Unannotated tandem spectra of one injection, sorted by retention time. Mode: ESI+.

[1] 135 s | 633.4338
strong (>30%): 573.4162 616.1733
medium (5-30%): 377.1983 571.1749 633.4244
weak (<5%): 475.1713 498.1482 557.1558 571.1949

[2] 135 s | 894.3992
strong (>30%): 638.1575 894.3970
medium (5-30%): 521.1405 594.1663
weak (<5%): 656.1683

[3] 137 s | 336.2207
strong (>30%): 295.1941 336.2249
medium (5-30%): 235.1877 294.1859 295.2253
weak (<5%): 149.0328 252.1683

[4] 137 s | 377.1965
strong (>30%): 256.9632 377.1974
medium (5-30%): 256.9896 295.1964 317.0244
weak (<5%): 98.9752 295.1831 299.1964 307.1785 317.1732

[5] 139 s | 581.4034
strong (>30%): 572.8897 581.3979
medium (5-30%): 133.0830 477.1897 494.3013 564.3768
weak (<5%): 89.0636 124.9989 151.0158 173.0631 229.2161 301.1025 397.2333 477.2210 494.2822 521.2201

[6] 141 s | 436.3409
strong (>30%): 149.0225 271.9815 391.2761 436.3470
medium (5-30%): 88.1250 167.0331 169.9075 279.1602 310.1823 332.0505 353.1462 353.1946 391.2963
weak (<5%): 71.0899

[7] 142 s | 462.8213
strong (>30%): 462.8212
medium (5-30%): 71.0854 89.0577 169.0271 238.9190 257.0799 362.2137 384.2264 397.2203 454.3041 454.3262
weak (<5%): 57.0734 57.0827 85.0991 124.9929 125.0019 133.0830 135.1179 151.0172 223.0667 345.1186

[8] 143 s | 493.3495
strong (>30%): 476.3125 484.8364 493.3479
medium (5-30%): 102.1278 103.1312 124.9991 133.0858 169.0287 308.1090 363.1736 364.1726 364.1891 389.1609 406.2435 420.2550 433.1919 477.2156 485.3509
weak (<5%): 71.0894 85.1005 89.0600 151.0159 185.1901 213.0506 229.2200 231.0642 251.0468 257.0743 273.2386 345.1332 419.2382 433.1772 459.2683 476.3546 476.8037 485.3322

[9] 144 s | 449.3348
strong (>30%): 59.0632 432.2986 440.8099 449.3366
medium (5-30%): 57.0749 89.0586 133.0852 185.1890 229.2103 273.2493 275.0909 282.9439 301.0966 362.2173 364.1964 432.7962
weak (<5%): 71.0878 85.1046 124.9979 169.0188 177.1087 257.0756 285.0120 319.1152 345.1424 389.0198 389.0393 389.1493 389.2564 433.1804 441.3053 441.3231

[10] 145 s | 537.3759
strong (>30%): 528.8618 537.3735
medium (5-30%): 89.0600 133.0879 321.0267 377.0918 433.1513 433.1700 450.2696 520.3448 520.8551 521.2400 529.3620
weak (<5%): 71.0872 85.0983 125.0052 147.0164 151.0126 177.1124 257.0809 261.1198 282.0516 377.1172 397.2318 407.1627 450.2925 481.1207 495.2080 504.1009 519.3348 520.1271 520.3862 528.8269

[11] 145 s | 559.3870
strong (>30%): 550.8652 559.3934
medium (5-30%): 89.0642 133.0870 240.2344 301.0999 389.1562 439.2138 472.2918 542.3583
weak (<5%): 57.0714 133.1092 177.1111 273.2528 455.1942 542.8592

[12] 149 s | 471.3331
strong (>30%): 454.3075 462.8221 471.3330
medium (5-30%): 411.2372 453.3414 462.8435
weak (<5%): 85.1017 89.0613 124.9989 151.0125 169.0237 169.0513 177.1076 185.1834 213.0439 229.2116 273.2419 319.1130 331.2132 348.9790 353.2184 384.2310 407.1743 413.2524 413.2733 427.0308 433.1946 463.3279

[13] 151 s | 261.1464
strong (>30%): 98.9772 98.9944 141.0469 158.9979 159.0322 160.0412 201.0642
medium (5-30%): 99.9775 139.9962 140.0070 141.0033 159.9930 201.0953
weak (<5%): 83.0006 201.0583

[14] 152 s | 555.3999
strong (>30%): 555.3988
medium (5-30%): 185.1945 187.0353 434.1680
weak (<5%): 451.2895

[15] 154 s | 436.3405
strong (>30%): 149.0217 391.2826 436.3375
medium (5-30%): 167.0334 279.1649 353.1635 353.2086
weak (<5%): 271.9733

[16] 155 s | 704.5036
strong (>30%): 687.4750
medium (5-30%): 273.2487 644.3094 704.5065
weak (<5%): 185.1906 637.3104 663.2867

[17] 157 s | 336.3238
strong (>30%): 319.2773 336.3228
medium (5-30%): 86.1011 150.0199 235.1744 264.1880 301.2881 319.3011 334.1732
weak (<5%): 67.0590 190.9596 215.9416

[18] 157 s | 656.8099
strong (>30%): 581.2435 583.2449 637.3017 639.3062 640.3110
medium (5-30%): 525.1815 527.1852 528.1920 582.2451 584.2482 616.1686 638.3107 654.3264 656.8074
weak (<5%): 337.0199 338.0242 393.0818 394.0880 395.0939 526.1854 527.2045 648.2863

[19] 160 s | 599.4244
strong (>30%): 599.4211
medium (5-30%): 219.1762 229.2177 470.1270 526.1733 582.2301 582.2497
weak (<5%): 89.0643 179.1090 179.1245 185.1876 219.1964 235.1715 273.2419 327.1816 470.2245 473.2686 479.2086 495.1883 539.1602 539.2322 582.3527

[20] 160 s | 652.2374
strong (>30%): 592.1320 593.1071 635.2358 635.3369 635.3578 635.4119 638.3059
medium (5-30%): 467.1979

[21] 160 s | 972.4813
strong (>30%): 637.3025
medium (5-30%): 581.2388 638.3093 654.3271 972.4765
weak (<5%): 525.1815 655.3333

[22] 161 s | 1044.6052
strong (>30%): 637.3023 654.3290
medium (5-30%): 391.2830 581.2392 1044.6018

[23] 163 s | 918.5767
strong (>30%): 637.3049 918.5727
medium (5-30%): 581.2353
weak (<5%): 282.2782 525.1870

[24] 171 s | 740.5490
strong (>30%): 309.2787 740.5433
medium (5-30%): 723.3928 723.4332 723.5164
weak (<5%): 103.1348 258.1948 259.1732 678.8159 709.6901 723.3610

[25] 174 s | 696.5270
strong (>30%): 309.2783 696.5172
medium (5-30%): 679.4142 679.5056 679.5389
weak (<5%): 59.0667 100.1115 415.2559 581.5559 679.4720

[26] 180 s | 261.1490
strong (>30%): 98.9762 99.9787
medium (5-30%): 140.0020 140.9603 141.0039 141.0375 141.0494 142.0492 158.9963 159.0336 159.9677 159.9968 160.0350 177.0686 178.0475 200.0242 200.0585 200.9705 201.0209 201.0626 201.0963 220.0959
weak (<5%): 54.9853 54.9913 82.9960 95.0910 139.0030 158.0605 158.9222 184.0999 201.0070 202.9453 226.1942 244.1185 244.1957 244.2189

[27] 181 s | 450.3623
strong (>30%): 59.0629 283.2641 433.3513
medium (5-30%): 60.0839 283.2924 433.1377 433.1970
weak (<5%): 60.0664 367.1563 391.2873 422.4180 433.3035

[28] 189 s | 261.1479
strong (>30%): 98.9761 141.0428
medium (5-30%): 98.9931 99.9784 140.0022 140.9891 158.9927 159.0016 159.0141 159.0373 160.0360 169.0766 201.0723 219.1088 220.0562 222.9172 227.1957
weak (<5%): 83.0014 141.0076 201.0583 222.8065 249.8391

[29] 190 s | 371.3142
strong (>30%): 371.3120
medium (5-30%): 59.0623 111.0423 129.0539 147.0784 259.1922 330.2347 330.2603
weak (<5%): 354.3713

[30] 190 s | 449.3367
strong (>30%): 59.0626 367.2802 449.3369
medium (5-30%): 315.2230 389.2575
weak (<5%): 84.0812 104.9934 405.2635

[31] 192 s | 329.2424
strong (>30%): 98.9837 329.2417
medium (5-30%): 80.9748 174.9905 176.9883 251.0005 252.9979
weak (<5%): 85.1051 161.0932 269.1882 312.1517

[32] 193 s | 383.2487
strong (>30%): 323.2251
medium (5-30%): 383.2527
weak (<5%): 324.2302 341.2347

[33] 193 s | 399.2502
strong (>30%): 399.2536
medium (5-30%): 339.2025
weak (<5%): 199.0735 299.1679 299.1844 341.2070 357.1865

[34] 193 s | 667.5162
strong (>30%): 667.5129
medium (5-30%): 309.2119 323.2246 607.4962
weak (<5%): 309.2512 327.2239 383.2462 415.2620

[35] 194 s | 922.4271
strong (>30%): 638.1570 922.4268
medium (5-30%): 594.1660
weak (<5%): 521.1389 656.1645

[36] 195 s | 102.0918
strong (>30%): 60.0476 102.0928
medium (5-30%): 60.0838
weak (<5%): 58.0665

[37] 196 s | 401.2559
strong (>30%): 341.0881
medium (5-30%): 88.1119 165.1273 239.1001 296.9545 323.2377 341.1367 383.3266 384.2709 384.3179
weak (<5%): 59.0647 323.2214

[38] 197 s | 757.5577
strong (>30%): 413.2644
medium (5-30%): 697.5078
weak (<5%): 367.2832 367.3043 549.5516 638.1512

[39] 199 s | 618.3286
strong (>30%): 618.3289
medium (5-30%): 559.1710
weak (<5%): 454.1868 498.1647 499.1430 500.1404 557.1585 557.1762 558.1630 616.2106

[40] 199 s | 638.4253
strong (>30%): 638.4286
medium (5-30%): 59.0646 165.0346 353.1909 578.2162 582.2837
weak (<5%): 59.0750 297.1088 354.1802 354.2067 526.2082 526.2219 578.3766 636.3325

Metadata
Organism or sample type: Homo sapiens
Material: plasma
Dataset: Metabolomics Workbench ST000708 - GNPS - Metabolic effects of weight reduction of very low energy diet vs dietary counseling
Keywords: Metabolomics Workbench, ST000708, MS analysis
